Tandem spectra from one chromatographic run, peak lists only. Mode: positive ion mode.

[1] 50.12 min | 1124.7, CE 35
#mz  Abundance %
864.4  2
995.7  6
1038.6  3
1066.5  100
1067.5  3
1096.6  3
1106.6  23

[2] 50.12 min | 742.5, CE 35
#mz  Abundance %
601.4  100

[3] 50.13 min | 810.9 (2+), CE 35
#mz  Abundance %
666.0  19
679.9  66
680.5  34
722.6  21
736.3  100
737.0  72
788.1  27
1065.4  15
1164.5  31
1165.6  16

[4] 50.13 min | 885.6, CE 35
#mz  Abundance %
547.2  54
575.3  2
579.3  7
607.2  100
857.6  17

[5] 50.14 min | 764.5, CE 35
#mz  Abundance %
553.2  19
567.3  34
585.3  84
601.9  25
623.5  39
630.4  24
721.3  100
728.3  28
736.6  19
746.3  41

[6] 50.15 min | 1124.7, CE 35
#mz  Abundance %
864.4  3
995.6  9
1038.7  4
1065.8  9
1066.6  100
1096.6  4
1106.6  26

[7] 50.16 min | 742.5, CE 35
#mz  Abundance %
601.4  100

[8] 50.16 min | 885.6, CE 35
#mz  Abundance %
531.3  6
547.4  5
548.3  13
549.3  10
591.2  100
607.4  5
608.3  19
609.3  58
859.6  5
869.4  31

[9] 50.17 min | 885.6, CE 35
#mz  Abundance %
547.2  54
575.4  3
579.3  4
607.2  100
857.5  18

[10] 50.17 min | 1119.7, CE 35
#mz  Abundance %
570.4  48
602.4  53
652.8  48
829.6  81
869.3  85
906.4  45
1008.6  78
1090.8  74
1091.7  100
1092.7  79

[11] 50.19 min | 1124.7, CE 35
#mz  Abundance %
864.5  2
995.6  9
1038.6  4
1062.7  2
1066.5  100
1096.7  4
1106.6  27

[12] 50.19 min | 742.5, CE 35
#mz  Abundance %
601.4  100

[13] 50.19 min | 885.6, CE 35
#mz  Abundance %
547.2  65
575.2  3
579.2  6
606.7  15
607.4  100
857.6  21

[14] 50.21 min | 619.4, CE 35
#mz  Abundance %
353.4  16
407.2  15
473.3  12
527.4  28
538.3  13
539.3  41
583.4  30
587.1  13
600.5  18
601.4  100

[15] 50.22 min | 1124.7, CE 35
#mz  Abundance %
864.6  2
995.7  6
1038.6  4
1066.5  100
1096.6  3
1106.6  26

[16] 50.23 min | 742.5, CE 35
#mz  Abundance %
601.4  100

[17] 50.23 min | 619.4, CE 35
#mz  Abundance %
221.2  22
393.3  16
407.2  20
527.4  27
538.3  20
539.3  58
583.4  24
587.3  14
600.8  34
601.5  100

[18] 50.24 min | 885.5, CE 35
#mz  Abundance %
547.2  60
575.3  2
579.3  5
607.2  100
857.6  18

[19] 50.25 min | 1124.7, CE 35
#mz  Abundance %
864.5  2
995.6  8
1038.6  3
1062.7  2
1065.7  10
1066.6  100
1096.5  4
1106.6  28

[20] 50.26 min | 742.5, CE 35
#mz  Abundance %
601.4  100

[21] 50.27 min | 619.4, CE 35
#mz  Abundance %
352.3  30
353.4  15
393.2  19
407.4  23
527.4  39
539.3  33
559.1  16
583.3  30
587.2  15
601.4  100

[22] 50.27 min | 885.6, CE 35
#mz  Abundance %
547.3  56
575.3  3
579.3  5
607.2  100
857.6  14

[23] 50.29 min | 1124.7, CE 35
#mz  Abundance %
864.5  2
994.7  2
995.7  7
1038.6  3
1065.8  13
1066.6  100
1096.6  4
1106.6  26

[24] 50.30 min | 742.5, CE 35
#mz  Abundance %
601.5  100

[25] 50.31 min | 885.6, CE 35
#mz  Abundance %
547.3  57
575.2  3
579.4  6
607.2  100
825.5  2
857.5  19

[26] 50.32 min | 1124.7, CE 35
#mz  Abundance %
995.5  7
1038.6  4
1066.5  100
1096.6  3
1106.6  23

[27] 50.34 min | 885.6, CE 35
#mz  Abundance %
547.3  62
575.3  3
579.3  5
606.6  12
607.3  100
857.6  19

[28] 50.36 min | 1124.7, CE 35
#mz  Abundance %
864.6  2
995.6  7
1038.6  3
1066.6  100
1096.6  3
1106.7  22

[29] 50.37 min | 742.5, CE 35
#mz  Abundance %
601.4  100

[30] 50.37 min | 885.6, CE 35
#mz  Abundance %
547.2  55
575.3  3
579.3  6
607.2  100
857.6  19

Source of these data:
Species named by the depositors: Spinacia oleracea
Instrument: LTQ-FT (Thermo Fisher Scientific)
This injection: tissue: leaf; organism: Spinacia oleracea; cultivar: Nihon
Dataset: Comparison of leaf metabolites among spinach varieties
